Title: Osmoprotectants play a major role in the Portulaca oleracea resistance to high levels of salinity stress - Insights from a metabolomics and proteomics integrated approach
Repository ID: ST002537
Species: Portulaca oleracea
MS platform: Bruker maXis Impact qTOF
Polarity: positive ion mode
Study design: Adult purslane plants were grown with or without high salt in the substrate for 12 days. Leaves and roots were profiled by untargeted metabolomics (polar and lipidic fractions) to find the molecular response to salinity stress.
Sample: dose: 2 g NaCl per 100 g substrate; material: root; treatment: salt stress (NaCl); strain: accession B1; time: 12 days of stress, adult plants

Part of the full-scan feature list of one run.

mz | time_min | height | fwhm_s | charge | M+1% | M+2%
482.406 | 10.87 | 1.2e3 | 46 | - | - | -
664.467 | 10.87 | 9.4e2 | 16 | - | - | -
549.407 | 10.87 | 9.0e2 | 9 | - | - | -
300.893 | 10.88 | 1.2e3 | 3 | - | - | -
297.241 | 10.88 | 8.2e2 | 7 | - | - | -
308.194 | 10.88 | 7.6e2 | 4 | - | - | -
345.134 | 10.89 | 1.3e3 | 27 | - | - | -
297.878 | 10.89 | 1.1e3 | 3 | - | - | -
954.683 | 10.89 | 9.5e2 | 3 | - | - | -
496.420 | 10.89 | 8.0e2 | 5 | - | - | -
471.795 | 10.91 | 1.3e3 | 12 | - | - | -
1013.226 | 10.91 | 7.7e2 | 4 | - | - | -
951.726 | 10.91 | 7.7e2 | 8 | - | - | -
486.306 | 10.91 | 7.4e2 | 5 | - | - | -
720.191 | 10.92 | 1.1e3 | 27 | - | - | -
838.601 | 10.92 | 8.8e2 | 5 | - | - | -
925.664 | 10.92 | 7.4e2 | 7 | - | - | -
523.867 | 10.93 | 8.1e2 | 4 | - | - | -
797.579 | 10.94 | 9.3e2 | 29 | - | - | -
354.285 | 10.94 | 8.5e2 | 9 | - | - | -
781.060 | 10.94 | 8.3e2 | 3 | - | - | -
839.100 | 10.95 | 7.7e2 | 3 | - | - | -
833.707 | 10.96 | 1.6e3 | 16 | - | - | -
855.632 | 10.96 | 1.4e3 | 15 | - | - | -
894.315 | 10.97 | 9.3e2 | 12 | - | - | -
308.195 | 10.98 | 8.2e2 | 3 | - | - | -
777.899 | 10.99 | 9.8e2 | 8 | - | - | -
897.143 | 10.99 | 8.4e2 | 19 | - | - | -
509.849 | 11.00 | 8.6e2 | 6 | - | - | -
300.897 | 11.01 | 1.2e3 | 18 | - | - | -
378.901 | 11.01 | 1.1e3 | 67 | - | - | -
751.538 | 11.01 | 9.6e2 | 19 | - | - | -
959.963 | 11.01 | 9.3e2 | 5 | - | - | -
681.494 | 11.01 | 9.3e2 | 22 | - | - | -
431.242 | 11.01 | 8.4e2 | 3 | - | - | -
839.666 | 11.01 | 1.3e3 | 9 | - | - | -
896.643 | 11.01 | 1.2e3 | 57 | - | - | -
468.390 | 11.01 | 8.1e2 | 10 | - | - | -
700.844 | 11.02 | 8.7e2 | 10 | - | - | -
984.207 | 11.02 | 7.9e2 | 11 | - | - | -
397.384 | 11.03 | 1.1e3 | 39 | - | - | -
693.495 | 11.03 | 1.0e3 | 8 | - | - | -
315.158 | 11.03 | 9.0e2 | 11 | - | - | -
722.515 | 11.03 | 8.2e2 | 7 | - | - | -
550.629 | 11.03 | 7.8e2 | 20 | - | - | -
1042.249 | 11.04 | 9.4e2 | 11 | - | - | -
758.222 | 11.04 | 8.0e2 | 11 | 3 | 106 | -
838.600 | 11.04 | 7.4e2 | 3 | - | - | -
473.829 | 11.05 | 8.8e2 | 22 | - | - | -
471.795 | 11.05 | 8.4e2 | 4 | - | - | -
354.284 | 11.05 | 8.0e2 | 7 | - | - | -
297.878 | 11.05 | 7.8e2 | 7 | - | - | -
954.684 | 11.06 | 8.4e2 | 18 | - | - | -
371.229 | 11.06 | 8.2e2 | 10 | - | - | -
1521.975 | 11.06 | 7.8e2 | 4 | - | - | -
879.650 | 11.07 | 9.6e2 | 12 | - | - | -
863.675 | 11.07 | 9.0e2 | 15 | - | - | -
1013.730 | 11.07 | 8.2e2 | 4 | - | - | -
874.971 | 11.09 | 1.0e3 | 8 | - | - | -
345.132 | 11.09 | 1.0e3 | 4 | - | - | -
867.622 | 11.09 | 9.6e2 | 21 | - | - | -
308.194 | 11.09 | 8.0e2 | 4 | - | - | -
482.406 | 11.10 | 1.0e3 | 11 | - | - | -
778.233 | 11.10 | 8.7e2 | 3 | - | - | -
486.307 | 11.11 | 1.1e3 | 48 | - | - | -
984.207 | 11.11 | 7.6e2 | 4 | - | - | -
642.803 | 11.11 | 7.4e2 | 4 | - | - | -
839.102 | 11.11 | 8.2e2 | 17 | - | - | -
300.930 | 11.12 | 9.5e2 | 6 | - | - | -
353.266 | 11.13 | 8.5e2 | 5 | - | - | -
816.596 | 11.13 | 8.3e2 | 5 | - | - | -
864.679 | 11.13 | 7.6e2 | 4 | - | - | -
549.408 | 11.14 | 9.3e2 | 9 | - | - | -
458.261 | 11.14 | 8.7e2 | 3 | - | - | -
511.473 | 11.14 | 7.6e2 | 4 | - | - | -
461.363 | 11.15 | 9.4e2 | 12 | - | - | -
778.569 | 11.15 | 8.4e2 | 3 | - | - | -
468.392 | 11.16 | 1.0e3 | 2 | - | - | -
433.331 | 11.16 | 7.5e2 | 9 | - | - | -
388.255 | 11.18 | 1.2e3 | 27 | - | - | -
836.276 | 11.18 | 7.6e2 | 8 | - | - | -
471.797 | 11.18 | 7.6e2 | 3 | - | - | -
874.969 | 11.19 | 8.9e2 | 4 | - | - | -
955.186 | 11.20 | 1.1e3 | 12 | - | - | -
780.558 | 11.20 | 9.0e2 | 11 | - | - | -
406.330 | 11.20 | 8.1e2 | 7 | - | - | -
855.622 | 11.20 | 7.8e2 | 15 | - | - | -
926.165 | 11.21 | 8.6e2 | 32 | - | - | -
693.495 | 11.21 | 7.6e2 | 8 | - | - | -
654.332 | 11.22 | 9.0e2 | 8 | - | - | -
642.801 | 11.22 | 8.6e2 | 2 | - | - | -
324.154 | 11.22 | 7.6e2 | 8 | - | - | -
897.144 | 11.24 | 8.8e2 | 2 | - | - | -
526.431 | 11.24 | 8.3e2 | 4 | - | - | -
868.122 | 11.25 | 1.2e3 | 14 | - | - | -
778.234 | 11.25 | 9.4e2 | 11 | - | - | -
817.263 | 11.25 | 9.5e2 | 7 | - | - | -
368.883 | 11.25 | 7.6e2 | 3 | - | - | -
550.629 | 11.25 | 7.6e2 | 6 | - | - | -
752.038 | 11.25 | 7.3e2 | 16 | - | - | -
719.857 | 11.26 | 1.0e3 | 43 | - | - | -
345.133 | 11.27 | 9.8e2 | 6 | - | - | -
925.662 | 11.28 | 1.1e3 | 7 | - | - | -
1013.233 | 11.30 | 7.4e2 | 2 | - | - | -
509.852 | 11.30 | 8.3e2 | 8 | - | - | -
809.579 | 11.31 | 1.1e3 | 33 | - | - | -
681.162 | 11.31 | 8.4e2 | 2 | - | - | -
433.332 | 11.31 | 7.6e2 | 9 | - | - | -
777.900 | 11.33 | 8.7e2 | 9 | - | - | -
984.205 | 11.33 | 8.0e2 | 10 | - | - | -
1012.727 | 11.33 | 7.8e2 | 6 | - | - | -
473.829 | 11.34 | 9.1e2 | 25 | - | - | -
758.221 | 11.34 | 7.5e2 | 7 | - | - | -
379.013 | 11.34 | 7.4e2 | 2 | - | - | -
838.601 | 11.35 | 1.1e3 | 11 | - | - | -
681.495 | 11.35 | 9.9e2 | 21 | - | - | -
955.185 | 11.35 | 9.3e2 | 16 | - | - | -
397.275 | 11.36 | 1.1e3 | 2 | - | - | -
720.191 | 11.36 | 1.0e3 | 24 | - | - | -
698.643 | 11.37 | 9.7e2 | 5 | - | - | -
300.931 | 11.37 | 8.3e2 | 7 | - | - | -
1071.269 | 11.37 | 7.4e2 | 3 | - | - | -
306.894 | 11.38 | 1.2e3 | 61 | - | - | -
300.896 | 11.38 | 1.2e3 | 20 | - | - | -
664.468 | 11.39 | 9.1e2 | 13 | - | - | -
299.257 | 11.39 | 8.6e2 | 4 | - | - | -
797.246 | 11.39 | 8.6e2 | 7 | - | - | -
1042.252 | 11.39 | 8.4e2 | 6 | - | - | -
330.177 | 11.40 | 9.5e2 | 5 | - | - | -
701.181 | 11.40 | 9.0e2 | 4 | - | - | -
354.284 | 11.40 | 8.8e2 | 11 | - | - | -
984.208 | 11.40 | 8.8e2 | 5 | - | - | -
913.664 | 11.40 | 8.0e2 | 3 | - | - | -
751.538 | 11.41 | 8.4e2 | 8 | - | - | -
406.329 | 11.41 | 7.6e2 | 8 | - | - | -
388.255 | 11.41 | 7.6e2 | 21 | - | - | -
661.814 | 11.42 | 9.1e2 | 10 | - | - | -
739.538 | 11.43 | 1.1e3 | 31 | - | - | -
367.114 | 11.43 | 9.6e2 | 24 | - | - | -
479.239 | 11.44 | 9.8e2 | 7 | - | - | -
360.323 | 11.44 | 7.2e2 | 7 | - | - | -
315.157 | 11.45 | 7.4e2 | 3 | - | - | -
522.599 | 11.45 | 7.4e2 | 8 | - | - | -
336.930 | 11.45 | 1.1e3 | 4 | - | - | -
797.582 | 11.45 | 7.4e2 | 4 | - | - | -
723.019 | 11.46 | 8.0e2 | 7 | - | - | -
353.267 | 11.47 | 8.2e2 | 6 | - | - | -
297.879 | 11.48 | 1.1e3 | 11 | - | - | -
308.195 | 11.48 | 9.0e2 | 10 | - | - | -
523.865 | 11.49 | 1.5e3 | 13 | - | - | -
810.081 | 11.49 | 9.8e2 | 14 | - | - | -
1222.990 | 11.49 | 9.6e2 | 3 | - | - | -
471.867 | 11.49 | 9.6e2 | 4 | - | - | -
495.835 | 11.49 | 9.5e2 | 5 | - | - | -
855.624 | 11.49 | 9.3e2 | 10 | - | - | -
816.928 | 11.50 | 1.1e3 | 79 | - | - | -
700.844 | 11.50 | 1.0e3 | 23 | - | - | -
549.408 | 11.50 | 9.4e2 | 19 | - | - | -
838.600 | 11.50 | 9.8e2 | 4 | - | - | -
925.663 | 11.50 | 9.7e2 | 19 | - | - | -
368.884 | 11.50 | 7.5e2 | 2 | - | - | -
344.228 | 11.51 | 9.1e2 | 20 | - | - | -
461.364 | 11.51 | 8.9e2 | 20 | - | - | -
797.913 | 11.51 | 8.2e2 | 4 | - | - | -
984.207 | 11.52 | 1.1e3 | 8 | - | - | -
913.665 | 11.52 | 8.3e2 | 4 | - | - | -
739.539 | 11.53 | 1.0e3 | 2 | - | - | -
874.968 | 11.53 | 8.6e2 | 5 | - | - | -
719.854 | 11.53 | 8.6e2 | 6 | - | - | -
339.346 | 11.55 | 1.2e3 | 34 | - | - | -
662.150 | 11.55 | 9.3e2 | 8 | - | - | -
664.465 | 11.55 | 8.6e2 | 15 | - | - | -
758.554 | 11.56 | 9.4e2 | 8 | - | - | -
316.871 | 11.56 | 8.8e2 | 11 | - | - | -
836.274 | 11.57 | 9.3e2 | 16 | - | - | -
780.557 | 11.57 | 9.0e2 | 16 | - | - | -
570.458 | 11.57 | 8.8e2 | 8 | - | - | -
367.114 | 11.58 | 9.6e2 | 17 | - | - | -
722.517 | 11.58 | 9.3e2 | 2 | - | - | -
751.538 | 11.59 | 8.8e2 | 7 | - | - | -
954.684 | 11.61 | 9.0e2 | 22 | - | - | -
550.630 | 11.61 | 7.6e2 | 3 | - | - | -
868.122 | 11.62 | 7.7e2 | 9 | - | - | -
752.039 | 11.63 | 8.4e2 | 8 | - | - | -
855.290 | 11.63 | 8.1e2 | 3 | - | - | -
739.539 | 11.65 | 1.1e3 | 23 | - | - | -
926.165 | 11.65 | 8.7e2 | 2 | - | - | -
410.386 | 11.65 | 9.1e2 | 4 | - | - | -
371.228 | 11.66 | 7.9e2 | 10 | - | - | -
1070.765 | 11.68 | 8.3e2 | 5 | - | - | -
778.568 | 11.68 | 8.0e2 | 7 | - | - | -
777.898 | 11.69 | 1.0e3 | 9 | - | - | -
836.274 | 11.69 | 1.0e3 | 5 | - | - | -
681.492 | 11.70 | 7.6e2 | 4 | - | - | -
406.331 | 11.71 | 1.0e3 | 7 | - | - | -
719.859 | 11.71 | 8.2e2 | 2 | - | - | -
438.379 | 11.73 | 1.0e3 | 9 | - | - | -
1042.250 | 11.73 | 8.3e2 | 13 | - | - | -
926.166 | 11.73 | 7.3e2 | 8 | - | - | -
482.406 | 11.74 | 9.0e2 | 43 | - | - | -
